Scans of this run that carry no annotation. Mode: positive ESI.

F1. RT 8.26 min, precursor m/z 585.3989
87.052; 274,
89.066; 601,
117.098; 487,
133.092; 386,
144.082; 290,
175.136; 535,
177.116; 412,
233.179; 410,
331.207; 410,
347.210; 258,
371.246; 306,
375.224; 317,
389.250; 1000,
437.236; 572,
447.294; 918,
462.784; 247,
491.315; 356,
492.302; 250,
505.339; 354,
553.320; 577,
563.377; 325,
582.379; 279,
583.393; 761,
585.396; 894

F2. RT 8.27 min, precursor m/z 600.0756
81.039; 247,
87.051; 446,
99.087; 210,
117.097; 742,
133.092; 325,
166.096; 223,
175.139; 758,
177.116; 298,
300.299; 229,
313.201; 390,
331.208; 331,
371.244; 363,
372.245; 237,
389.212; 263,
389.259; 702,
429.287; 258,
447.298; 1000,
448.293; 282,
455.279; 242,
481.259; 269,
484.292; 215,
505.337; 468,
539.305; 331,
563.378; 422,
596.712; 293,
597.347; 301,
598.355; 357

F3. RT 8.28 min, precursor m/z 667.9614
87.052; 152,
99.087; 175,
115.082; 260,
117.061; 206,
117.097; 577,
118.102; 101,
133.089; 124,
157.109; 160,
175.102; 162,
175.138; 407,
186.128; 203,
233.177; 226,
255.166; 101,
313.202; 213,
331.172; 192,
331.210; 157,
371.236; 99,
389.220; 233,
389.254; 237,
447.258; 362,
447.293; 226,
448.302; 161,
505.295; 340,
563.341; 206,
621.383; 182,
641.438; 427,
641.937; 208,
664.451; 235,
664.764; 853,
665.097; 1000,
665.434; 725,
665.766; 296,
666.096; 106,
666.445; 84

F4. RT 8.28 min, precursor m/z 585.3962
89.065; 352,
115.083; 349,
117.097; 823,
133.092; 575,
157.128; 232,
175.138; 313,
177.118; 253,
291.232; 243,
313.200; 460,
331.207; 436,
375.224; 281,
389.251; 1000,
404.240; 273,
440.275; 234,
447.293; 709,
448.294; 403,
487.325; 294,
491.311; 237,
495.277; 362,
505.333; 591,
553.331; 428,
563.379; 311,
578.357; 341,
578.865; 223,
582.364; 273,
583.394; 649

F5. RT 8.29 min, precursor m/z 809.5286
99.088; 27,
115.082; 22,
117.098; 79,
157.109; 53,
157.129; 29,
175.137; 91,
180.094; 29,
186.131; 37,
189.168; 25,
203.183; 21,
205.201; 27,
215.150; 31,
215.175; 19,
233.180; 39,
244.168; 20,
257.233; 21,
285.261; 21,
313.201; 35,
319.142; 22,
331.213; 22,
367.337; 24,
369.355; 205,
370.357; 81,
371.241; 28,
377.182; 19,
385.346; 22,
389.254; 44,
447.296; 44,
493.260; 24,
551.303; 21,
609.348; 36,
667.389; 38,
725.434; 26,
783.473; 44,
784.476; 27,
809.526; 1000

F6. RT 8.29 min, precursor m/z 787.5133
81.038; 13,
87.051; 25,
99.087; 23,
103.044; 17,
115.082; 23,
117.097; 61,
157.109; 34,
157.129; 33,
158.080; 15,
175.138; 67,
186.129; 38,
215.148; 16,
233.178; 28,
255.163; 12,
291.219; 13,
313.202; 13,
331.215; 16,
333.153; 15,
369.354; 34,
371.239; 15,
389.252; 29,
391.198; 21,
447.294; 40,
448.298; 11,
449.241; 18,
505.337; 17,
507.276; 17,
563.372; 15,
565.324; 27,
623.364; 24,
681.404; 32,
682.407; 17,
739.446; 37,
740.452; 14,
785.524; 12,
787.514; 1000

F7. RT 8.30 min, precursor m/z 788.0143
87.051; 25,
99.087; 28,
103.044; 27,
115.081; 21,
117.097; 95,
133.093; 12,
157.109; 33,
157.127; 19,
158.080; 25,
175.138; 76,
186.129; 53,
215.148; 12,
233.179; 36,
255.158; 19,
291.225; 14,
313.201; 22,
331.211; 19,
333.151; 17,
369.353; 30,
371.246; 20,
389.255; 48,
390.256; 21,
391.195; 13,
447.294; 50,
448.302; 14,
449.239; 20,
505.333; 22,
507.275; 21,
565.323; 32,
623.364; 35,
679.455; 12,
681.400; 38,
739.450; 33,
740.454; 13,
758.512; 13,
788.014; 1000

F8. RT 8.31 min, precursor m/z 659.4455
87.051; 339,
115.080; 287,
117.061; 571,
117.098; 1000,
133.091; 496,
157.129; 391,
173.125; 178,
175.136; 697,
177.113; 180,
188.107; 245,
233.154; 251,
233.179; 548,
291.219; 213,
313.163; 251,
313.198; 176,
331.220; 174,
366.126; 209,
375.232; 176,
389.208; 303,
433.280; 239,
447.249; 257,
447.303; 220,
448.262; 178,
463.289; 213,
505.303; 427,
549.372; 182,
563.354; 199,
564.346; 199,
607.400; 222,
621.384; 446,
636.415; 184,
656.081; 220,
656.412; 345,
656.929; 184,
657.408; 247,
657.466; 469

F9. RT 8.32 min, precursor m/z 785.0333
99.088; 449,
108.093; 182,
115.082; 275,
117.097; 1000,
131.075; 208,
133.093; 163,
157.109; 483,
157.127; 400,
158.080; 221,
175.138; 709,
186.127; 354,
215.151; 190,
233.179; 643,
244.172; 171,
291.221; 133,
293.164; 138,
313.204; 175,
331.214; 239,
333.157; 260,
389.252; 270,
391.197; 133,
447.293; 335,
448.293; 198,
449.236; 190,
505.336; 277,
507.283; 271,
565.318; 338,
603.407; 144,
623.364; 320,
681.398; 312,
682.412; 137,
739.446; 342,
740.445; 155,
781.027; 457,
781.523; 818,
782.026; 746

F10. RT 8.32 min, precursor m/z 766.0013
99.086; 18,
103.046; 34,
108.091; 12,
115.081; 17,
117.097; 77,
133.093; 12,
157.109; 35,
175.137; 61,
176.138; 12,
186.128; 31,
215.150; 15,
233.180; 26,
313.201; 15,
331.212; 17,
347.171; 14,
371.242; 18,
389.254; 53,
405.209; 30,
447.294; 44,
448.301; 12,
463.250; 25,
505.336; 25,
521.300; 16,
563.374; 24,
579.339; 12,
621.420; 13,
637.380; 31,
638.388; 15,
695.416; 33,
696.420; 13,
736.503; 18,
737.502; 17,
753.460; 39,
754.461; 14,
764.191; 18,
766.002; 1000

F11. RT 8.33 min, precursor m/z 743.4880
81.040; 16,
87.051; 23,
99.087; 19,
103.044; 16,
108.093; 20,
115.082; 13,
117.098; 74,
147.072; 17,
157.109; 17,
157.129; 24,
172.097; 11,
175.137; 54,
186.130; 27,
205.112; 12,
233.179; 45,
255.162; 11,
313.200; 17,
314.209; 10,
361.187; 17,
371.243; 12,
389.253; 45,
419.227; 19,
420.227; 13,
447.293; 26,
477.269; 27,
487.328; 10,
505.335; 22,
535.306; 22,
536.311; 11,
563.372; 16,
593.357; 33,
651.393; 22,
709.434; 25,
714.490; 11,
714.992; 13,
743.486; 1000

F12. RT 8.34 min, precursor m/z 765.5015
81.039; 10,
87.052; 12,
99.088; 22,
103.046; 28,
108.092; 13,
117.097; 65,
131.077; 9,
157.109; 33,
157.129; 19,
175.138; 62,
186.129; 45,
191.097; 13,
233.180; 29,
255.164; 12,
313.202; 23,
331.213; 23,
347.173; 16,
371.244; 10,
389.252; 25,
405.211; 26,
447.296; 22,
463.254; 24,
487.329; 9,
505.334; 22,
521.292; 21,
563.376; 14,
579.336; 30,
637.379; 26,
638.380; 9,
695.423; 25,
736.500; 10,
737.000; 14,
737.500; 10,
753.458; 37,
754.467; 20,
765.500; 1000

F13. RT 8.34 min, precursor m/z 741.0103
87.049; 154,
99.087; 242,
103.046; 364,
108.092; 145,
115.081; 251,
117.097; 813,
133.092; 146,
137.113; 146,
147.071; 134,
157.107; 183,
157.129; 277,
175.138; 1000,
176.143; 147,
177.117; 133,
186.129; 253,
205.112; 159,
233.178; 478,
244.170; 128,
291.217; 117,
313.203; 260,
361.187; 240,
389.251; 456,
419.227; 232,
447.292; 214,
477.269; 262,
505.335; 196,
535.307; 228,
563.368; 147,
593.357; 284,
594.354; 119,
651.397; 174,
709.433; 383,
710.437; 131,
737.493; 306,
737.996; 126,
738.484; 172

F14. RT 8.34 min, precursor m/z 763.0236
87.052; 191,
99.087; 218,
101.102; 120,
103.046; 218,
108.093; 120,
117.098; 1000,
157.109; 218,
157.127; 240,
163.102; 115,
175.137; 640,
186.129; 378,
215.153; 156,
233.180; 416,
291.222; 142,
313.202; 206,
331.211; 243,
347.173; 138,
371.241; 129,
389.256; 367,
405.216; 307,
447.295; 269,
463.251; 209,
505.340; 194,
521.294; 217,
579.337; 256,
621.424; 112,
637.380; 269,
695.417; 286,
736.489; 113,
737.500; 127,
753.463; 312,
754.460; 113,
758.995; 110,
759.510; 222,
760.002; 184,
760.509; 112

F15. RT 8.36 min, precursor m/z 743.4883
87.051; 17,
99.088; 19,
103.045; 16,
108.092; 8,
115.081; 11,
117.097; 68,
157.112; 30,
172.094; 14,
175.138; 49,
186.129; 32,
197.119; 9,
215.148; 12,
233.178; 28,
313.203; 26,
331.214; 19,
361.183; 23,
371.242; 12,
389.253; 24,
419.231; 29,
447.295; 31,
477.270; 14,
505.340; 15,
506.338; 9,
535.309; 26,
563.374; 14,
593.352; 28,
621.421; 12,
651.396; 31,
652.394; 10,
709.441; 22,
710.446; 14,
743.486; 1000

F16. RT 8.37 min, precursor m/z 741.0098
81.038; 225,
87.050; 184,
99.087; 333,
103.045; 477,
108.092; 222,
115.082; 353,
117.097; 1000,
133.090; 185,
157.109; 402,
157.127; 564,
175.137; 974,
186.127; 574,
205.113; 304,
215.151; 252,
233.177; 513,
291.217; 198,
313.203; 243,
361.188; 243,
371.245; 223,
389.253; 511,
419.229; 411,
420.233; 212,
447.297; 419,
448.297; 246,
477.265; 384,
505.338; 369,
535.315; 475,
563.377; 259,
593.353; 420,
594.360; 184,
651.389; 387,
652.398; 188,
709.436; 502,
710.442; 226,
737.495; 423,
737.999; 266

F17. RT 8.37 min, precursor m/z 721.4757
81.038; 12,
87.052; 11,
99.088; 16,
103.045; 34,
115.083; 19,
117.097; 74,
157.110; 12,
157.130; 22,
161.088; 12,
175.137; 52,
177.117; 12,
179.101; 9,
186.129; 31,
215.151; 13,
233.180; 25,
255.163; 11,
313.200; 16,
317.163; 11,
331.213; 18,
371.241; 16,
375.199; 16,
389.255; 26,
433.242; 31,
447.297; 26,
491.283; 34,
505.334; 21,
549.324; 23,
563.379; 12,
607.364; 28,
608.376; 10,
621.419; 10,
665.410; 26,
692.471; 10,
718.114; 9,
718.459; 16,
721.474; 1000

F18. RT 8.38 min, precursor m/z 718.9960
81.038; 107,
87.050; 155,
99.087; 231,
103.047; 450,
108.092; 246,
115.081; 290,
117.097; 1000,
157.125; 418,
161.086; 169,
175.138; 557,
176.142; 112,
186.130; 234,
215.148; 202,
219.129; 173,
233.178; 502,
291.222; 152,
313.202; 221,
317.164; 168,
331.211; 181,
371.242; 201,
375.201; 345,
389.253; 458,
390.257; 138,
433.247; 409,
447.291; 348,
448.297; 129,
491.285; 284,
505.336; 267,
549.325; 416,
607.372; 236,
665.404; 343,
692.465; 197,
715.475; 221,
715.977; 225

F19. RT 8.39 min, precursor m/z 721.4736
81.038; 10,
87.052; 16,
99.086; 12,
103.045; 31,
115.082; 11,
117.097; 73,
133.092; 11,
157.109; 25,
157.128; 25,
161.087; 17,
175.137; 45,
176.140; 9,
186.129; 28,
233.178; 16,
313.201; 17,
331.212; 17,
357.193; 9,
371.242; 9,
375.199; 17,
389.254; 41,
433.243; 28,
447.294; 25,
491.284; 20,
505.336; 18,
506.338; 9,
549.325; 26,
550.328; 10,
563.375; 19,
607.365; 22,
608.373; 12,
621.415; 13,
665.406; 32,
666.418; 10,
692.470; 13,
718.457; 16,
721.474; 1000

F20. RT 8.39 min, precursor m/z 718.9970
87.051; 150,
99.087; 319,
103.045; 324,
108.093; 200,
115.083; 242,
117.098; 1000,
133.091; 110,
157.109; 258,
157.126; 284,
161.089; 223,
175.138; 985,
176.141; 125,
186.130; 218,
233.178; 460,
291.224; 173,
313.203; 240,
331.211; 238,
371.240; 132,
375.201; 262,
389.256; 312,
390.252; 144,
433.241; 282,
447.295; 276,
448.296; 148,
491.282; 331,
505.338; 189,
549.325; 245,
550.330; 110,
563.368; 150,
607.368; 341,
665.408; 251,
679.455; 133,
692.471; 282,
692.979; 172,
715.474; 135,
715.984; 162

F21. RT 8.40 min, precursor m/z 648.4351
87.051; 83,
117.098; 169,
133.094; 141,
157.128; 114,
166.092; 59,
175.140; 136,
176.139; 72,
186.125; 83,
233.183; 116,
313.204; 148,
333.240; 67,
337.235; 439,
371.248; 64,
389.256; 133,
412.233; 60,
441.259; 64,
447.298; 142,
505.338; 164,
563.376; 111,
590.719; 89,
591.063; 192,
591.404; 92,
612.415; 202,
612.915; 271,
621.418; 98,
627.354; 96,
628.363; 64,
645.481; 129,
646.059; 64,
646.401; 114,
648.429; 1000

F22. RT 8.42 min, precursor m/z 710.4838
87.051; 177,
89.068; 242,
99.088; 271,
115.082; 345,
117.096; 1000,
133.092; 286,
135.107; 164,
151.088; 165,
157.127; 469,
161.085; 252,
175.139; 707,
233.182; 261,
313.199; 151,
375.204; 370,
433.246; 454,
447.292; 156,
491.286; 361,
549.326; 375,
607.365; 347,
608.369; 170,
641.425; 191,
650.101; 205,
654.100; 235,
654.429; 147,
654.766; 161,
665.402; 219,
666.405; 157,
671.445; 147,
706.949; 264,
707.473; 623,
707.972; 654,
708.115; 191,
708.485; 397

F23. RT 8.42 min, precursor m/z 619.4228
81.040; 211,
89.066; 323,
99.087; 219,
115.080; 339,
117.098; 1000,
131.076; 237,
133.091; 568,
144.083; 240,
157.127; 219,
175.137; 521,
177.117; 306,
233.180; 290,
255.160; 370,
313.204; 284,
331.210; 286,
371.244; 273,
375.239; 215,
389.253; 745,
433.249; 211,
447.296; 554,
481.277; 474,
484.297; 229,
505.329; 439,
513.317; 284,
563.377; 240,
597.348; 423,
617.467; 290

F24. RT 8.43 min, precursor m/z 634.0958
99.087; 257,
117.097; 914,
157.127; 229,
175.116; 154,
175.139; 428,
177.118; 166,
197.120; 168,
233.180; 385,
255.160; 259,
313.200; 408,
331.209; 379,
371.246; 174,
389.253; 951,
447.295; 1000,
448.297; 383,
449.302; 164,
477.300; 202,
503.312; 168,
505.338; 596,
506.343; 171,
535.340; 241,
563.378; 586,
564.357; 341,
583.323; 155,
621.415; 379,
622.430; 338,
631.392; 166

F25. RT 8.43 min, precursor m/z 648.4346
99.089; 58,
115.082; 55,
117.097; 136,
175.136; 46,
189.118; 42,
233.180; 44,
255.156; 48,
313.209; 93,
314.203; 41,
327.180; 41,
331.220; 49,
337.237; 175,
371.247; 70,
389.248; 69,
412.231; 48,
447.297; 138,
461.275; 47,
505.337; 83,
563.382; 104,
590.721; 51,
591.061; 166,
591.406; 41,
612.417; 481,
612.915; 283,
613.415; 111,
613.917; 52,
628.366; 43,
645.071; 54,
645.418; 82,
645.463; 112,
645.740; 41,
646.065; 67,
646.437; 40,
648.427; 1000

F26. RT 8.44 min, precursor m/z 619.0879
87.051; 309,
89.068; 394,
108.094; 313,
115.082; 394,
117.097; 927,
133.093; 599,
144.085; 242,
175.138; 797,
233.180; 296,
313.206; 397,
331.212; 470,
371.237; 236,
389.254; 1000,
429.287; 334,
447.296; 703,
448.299; 273,
455.782; 238,
481.259; 324,
484.309; 232,
505.340; 461,
513.321; 286,
539.301; 509,
563.376; 445,
597.348; 384,
616.388; 242,
617.438; 211

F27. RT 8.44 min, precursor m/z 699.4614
87.050; 17,
99.088; 13,
108.093; 15,
115.081; 16,
117.060; 20,
117.098; 42,
118.101; 13,
133.094; 26,
157.110; 14,
157.127; 22,
175.138; 28,
177.118; 15,
233.179; 25,
313.202; 13,
331.183; 15,
331.214; 13,
389.253; 28,
419.267; 13,
447.298; 32,
495.282; 12,
505.307; 30,
563.347; 28,
564.370; 13,
621.382; 20,
622.391; 13,
639.396; 15,
639.759; 16,
640.084; 12,
670.461; 19,
670.960; 16,
679.435; 31,
681.437; 12,
697.092; 20,
697.420; 34,
697.749; 13,
699.461; 1000

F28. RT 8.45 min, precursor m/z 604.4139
99.085; 378,
109.107; 263,
117.097; 872,
133.093; 651,
175.138; 917,
177.118; 344,
189.166; 301,
233.181; 351,
313.204; 438,
331.210; 388,
369.358; 811,
385.354; 340,
389.254; 1000,
390.264; 378,
433.264; 353,
437.241; 560,
447.295; 757,
491.307; 346,
495.276; 440,
505.336; 614,
549.350; 363,
553.319; 583,
563.376; 533,
577.368; 243,
578.366; 263,
581.361; 230,
601.395; 324,
601.732; 243

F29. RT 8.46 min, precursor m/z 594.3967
89.067; 51,
99.086; 51,
103.045; 74,
115.081; 58,
117.097; 230,
157.127; 55,
175.139; 76,
313.204; 62,
331.213; 63,
349.192; 40,
389.218; 48,
389.253; 143,
407.194; 106,
429.285; 47,
437.241; 62,
447.257; 57,
447.299; 123,
448.300; 46,
505.337; 107,
563.384; 55,
581.324; 58,
591.031; 42,
591.388; 999,
591.723; 1000,
592.057; 619,
592.386; 242,
592.728; 78

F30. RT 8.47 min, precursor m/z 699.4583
99.089; 15,
115.082; 19,
117.060; 21,
117.098; 47,
133.091; 16,
144.084; 13,
157.111; 15,
157.128; 10,
175.138; 36,
177.116; 15,
186.128; 23,
233.178; 17,
255.163; 11,
313.200; 13,
331.213; 18,
371.238; 10,
389.220; 27,
389.255; 33,
447.259; 29,
447.295; 38,
448.256; 10,
448.291; 11,
505.298; 29,
505.339; 16,
563.350; 18,
621.383; 15,
639.429; 10,
639.765; 14,
641.378; 10,
670.459; 27,
670.966; 13,
671.460; 12,
679.425; 22,
697.083; 15,
697.428; 17,
699.461; 1000

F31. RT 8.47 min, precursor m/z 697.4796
87.051; 235,
99.086; 229,
115.081; 183,
117.061; 386,
117.098; 1000,
131.076; 163,
133.092; 325,
151.093; 148,
157.110; 202,
157.128; 377,
166.098; 136,
175.139; 848,
177.118; 144,
186.130; 201,
233.179; 465,
313.202; 345,
331.207; 170,
371.244; 152,
389.215; 338,
389.252; 438,
447.262; 557,
447.297; 291,
505.304; 542,
563.339; 329,
563.377; 232,
564.378; 137,
565.349; 170,
621.377; 398,
639.761; 206,
670.461; 296,
670.961; 334,
679.430; 346,
681.437; 173,
694.469; 157,
697.472; 165

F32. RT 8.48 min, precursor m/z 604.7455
117.097; 936,
133.093; 582,
157.128; 250,
175.139; 917,
177.116; 308,
233.181; 351,
255.163; 236,
313.201; 592,
331.211; 492,
369.353; 311,
385.349; 258,
389.253; 1000,
393.211; 222,
429.287; 290,
437.231; 458,
447.292; 823,
448.301; 265,
462.280; 415,
462.780; 241,
491.302; 320,
505.340; 710,
520.329; 318,
549.352; 275,
553.323; 476,
563.378; 574,
578.373; 233

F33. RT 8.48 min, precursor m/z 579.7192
87.049; 69,
103.044; 63,
115.081; 75,
117.097; 347,
133.093; 130,
157.111; 78,
157.126; 78,
175.139; 186,
233.181; 86,
313.203; 160,
331.212; 161,
371.239; 60,
389.255; 308,
390.257; 75,
393.211; 102,
421.204; 73,
429.285; 64,
447.292; 148,
483.281; 64,
487.330; 70,
505.339; 193,
541.330; 88,
563.373; 148,
564.388; 64,
576.711; 958,
577.048; 1000,
577.379; 507,
577.720; 280

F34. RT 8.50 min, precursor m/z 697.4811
87.051; 167,
99.086; 213,
108.093; 141,
115.081; 287,
117.060; 417,
117.097; 1000,
133.091; 191,
157.125; 353,
175.138; 596,
177.121; 282,
186.124; 218,
233.182; 225,
255.159; 203,
313.203; 151,
331.210; 284,
371.243; 187,
389.216; 441,
389.251; 494,
429.289; 141,
447.263; 402,
447.284; 399,
449.266; 132,
481.259; 134,
505.302; 517,
563.351; 345,
621.379; 255,
622.389; 156,
639.752; 161,
640.090; 125,
670.456; 455,
670.961; 310,
671.454; 205,
679.429; 326,
693.971; 147,
695.472; 134,
695.965; 122

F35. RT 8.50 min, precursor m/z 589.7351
87.051; 261,
99.086; 236,
115.081; 305,
117.095; 760,
133.092; 394,
175.139; 776,
177.116; 297,
186.130; 273,
233.181; 519,
255.158; 240,
313.203; 458,
331.213; 414,
371.239; 313,
389.251; 1000,
390.258; 509,
393.214; 487,
411.253; 255,
429.285; 283,
440.271; 275,
447.294; 842,
451.248; 275,
469.288; 386,
498.317; 234,
505.333; 788,
509.294; 580,
563.377; 548,
567.333; 642,
568.341; 251,
587.045; 487

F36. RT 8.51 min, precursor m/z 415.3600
151.081; 1000,
152.084; 131,
191.111; 203

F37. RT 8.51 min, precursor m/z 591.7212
99.087; 29,
115.081; 46,
117.097; 138,
133.091; 47,
157.129; 36,
175.140; 54,
233.183; 28,
255.161; 32,
313.199; 41,
331.210; 49,
371.242; 47,
382.227; 34,
389.257; 110,
390.257; 33,
393.215; 84,
447.295; 144,
448.296; 60,
451.254; 57,
498.307; 28,
505.336; 76,
509.304; 41,
556.351; 33,
563.376; 71,
567.336; 71,
589.038; 45,
589.363; 29,
591.721; 1000

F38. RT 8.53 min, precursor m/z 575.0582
103.045; 213,
117.098; 858,
133.092; 387,
144.082; 188,
157.111; 258,
157.128; 227,
175.137; 397,
233.180; 328,
255.163; 212,
313.203; 543,
327.207; 200,
331.211; 467,
349.186; 257,
371.233; 305,
389.253; 1000,
407.230; 302,
418.756; 192,
447.295; 970,
505.331; 645,
523.312; 223,
534.342; 202,
563.377; 388,
571.688; 222,
572.025; 302,
572.358; 247,
573.429; 365

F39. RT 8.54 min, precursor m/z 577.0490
87.050; 45,
117.098; 135,
175.135; 103,
176.142; 63,
233.177; 66,
313.205; 60,
331.213; 118,
349.183; 71,
363.161; 65,
371.236; 65,
380.252; 38,
389.250; 140,
390.260; 39,
407.227; 77,
418.744; 46,
429.283; 48,
447.286; 135,
448.293; 44,
465.264; 45,
505.338; 105,
563.381; 96,
564.371; 55,
574.021; 53,
574.354; 57,
574.694; 62,
575.040; 43,
577.045; 1000

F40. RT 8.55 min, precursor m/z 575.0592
89.068; 330,
117.097; 847,
133.093; 441,
157.131; 292,
175.139; 397,
233.181; 294,
273.167; 223,
313.165; 260,
313.200; 569,
331.215; 275,
349.188; 448,
371.242; 380,
389.252; 895,
396.240; 214,
407.231; 374,
429.285; 393,
447.290; 908,
505.329; 1000,
506.344; 250,
523.309; 284,
563.375; 370,
564.385; 279,
573.431; 487

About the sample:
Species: Mus musculus
Mass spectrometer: impact
Study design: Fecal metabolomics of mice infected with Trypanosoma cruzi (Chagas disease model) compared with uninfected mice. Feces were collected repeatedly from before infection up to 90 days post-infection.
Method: LC-MS C18 positive ESI, maXis Impact
Treatment: Trypanosoma cruzi infection (CL+Luc)
Extract: 50% methanol
Time: day 90 post-infection
Health: Chagas disease (infected)
Material: feces
Latitude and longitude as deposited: 32.84 N, 117.26 W
Infection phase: post
